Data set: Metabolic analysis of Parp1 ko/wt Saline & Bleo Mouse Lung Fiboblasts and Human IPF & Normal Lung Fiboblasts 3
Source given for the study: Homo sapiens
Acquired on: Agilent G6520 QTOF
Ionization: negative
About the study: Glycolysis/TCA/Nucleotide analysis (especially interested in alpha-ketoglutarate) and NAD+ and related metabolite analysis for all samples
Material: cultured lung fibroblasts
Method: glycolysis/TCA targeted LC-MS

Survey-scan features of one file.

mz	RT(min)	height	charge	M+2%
983.995	14.22	1.3e3	-	-
237.017	14.22	1.1e3	-	-
581.952	14.22	1.0e3	-	-
135.033	14.22	9.5e2	-	-
995.050	14.22	8.9e2	-	-
1017.033	14.24	1.3e3	-	-
862.015	14.24	1.2e3	-	-
545.988	14.24	1.0e3	-	-
325.007	14.24	9.8e2	-	-
502.004	14.24	9.8e2	-	-
1039.017	14.24	8.4e2	-	-
300.058	14.24	7.5e2	-	-
71.014	14.25	3.2e3	-	-
818.051	14.25	1.9e3	1	-
346.999	14.27	2.6e3	-	-
124.013	14.29	1.8e3	-	-
620.136	14.29	8.2e2	-	-
322.039	14.30	2.0e3	-	-
241.216	14.30	1.2e3	-	-
115.075	14.30	1.0e3	-	-
756.989	14.30	7.9e2	-	-
699.029	14.32	1.4e3	-	-
800.469	14.32	8.5e2	-	-
876.025	14.32	8.0e2	-	-
522.029	14.34	2.9e3	-	-
677.046	14.34	2.7e3	1	-
456.081	14.34	2.2e3	-	-
655.065	14.34	1.9e3	-	-
579.988	14.34	1.5e3	-	-
854.047	14.34	1.2e3	-	-
581.965	14.34	9.6e2	-	-
558.007	14.34	8.5e2	-	-
460.947	14.34	7.7e2	-	-
478.063	14.35	2.6e3	-	-
346.030	14.35	1.8e3	-	-
191.016	14.35	8.1e2	-	-
402.985	14.37	2.4e3	-	-
691.063	14.37	2.0e3	-	-
713.045	14.37	1.7e3	1	-
404.984	14.37	1.2e3	-	-
